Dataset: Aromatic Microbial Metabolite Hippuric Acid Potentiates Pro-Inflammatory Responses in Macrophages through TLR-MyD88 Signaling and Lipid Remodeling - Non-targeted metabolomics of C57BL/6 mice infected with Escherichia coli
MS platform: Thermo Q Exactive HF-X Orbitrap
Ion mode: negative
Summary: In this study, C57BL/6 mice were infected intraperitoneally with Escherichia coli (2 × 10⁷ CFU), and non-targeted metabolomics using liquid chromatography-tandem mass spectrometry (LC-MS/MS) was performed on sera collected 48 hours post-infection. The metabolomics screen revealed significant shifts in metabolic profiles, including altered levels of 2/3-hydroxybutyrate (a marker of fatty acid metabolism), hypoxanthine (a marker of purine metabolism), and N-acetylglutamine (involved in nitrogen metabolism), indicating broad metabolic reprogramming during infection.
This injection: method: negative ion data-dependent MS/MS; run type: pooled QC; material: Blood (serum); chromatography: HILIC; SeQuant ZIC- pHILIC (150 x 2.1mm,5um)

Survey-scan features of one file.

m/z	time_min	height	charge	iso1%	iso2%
202.803	7.43	1.1e6	-	-	-
332.916	7.43	8.4e5	-	-	-
120.070	7.43	8.3e5	-	-	-
164.839	7.43	7.6e5	-	-	-
198.954	7.43	6.6e5	-	-	-
252.942	7.43	3.9e5	-	-	-
100.971	7.43	3.3e5	-	-	-
182.862	7.43	3.2e5	-	-	-
114.056	7.44	5.9e6	1	4	-
165.837	7.44	2.6e6	-	-	-
200.806	7.44	2.2e6	-	-	-
324.073	7.44	2.2e6	1	21	-
72.943	7.44	1.7e6	-	-	-
287.052	7.44	1.6e6	1	15	-
146.863	7.44	9.8e5	-	-	-
162.842	7.44	9.0e5	-	-	-
111.020	7.44	8.7e5	-	-	-
167.834	7.44	8.0e5	-	-	-
150.033	7.44	4.4e5	-	-	-
329.923	7.44	4.1e5	-	-	-
138.896	7.44	3.8e5	-	-	-
276.932	7.44	3.6e5	-	-	-
165.040	7.45	3.2e6	1	5	-
191.020	7.45	1.8e6	1	8	-
229.049	7.45	8.0e5	-	-	-
283.069	7.47	4.0e6	1	9	-
129.019	7.47	1.9e6	1	7	-
96.972	7.47	6.9e5	-	-	-
152.996	7.47	4.0e5	-	-	-
98.974	7.48	5.9e5	-	-	-
346.162	7.48	5.6e5	-	-	-
239.004	7.50	1.6e6	-	-	-
179.056	7.50	9.0e5	-	-	-
135.352	7.50	5.3e5	-	-	-
238.007	7.50	4.4e5	-	-	-
298.887	7.50	4.3e5	-	-	-
295.887	7.50	3.3e5	-	-	-
316.981	7.51	1.0e6	-	-	-
334.992	7.51	7.0e5	-	-	-
215.033	7.51	5.7e5	-	-	-
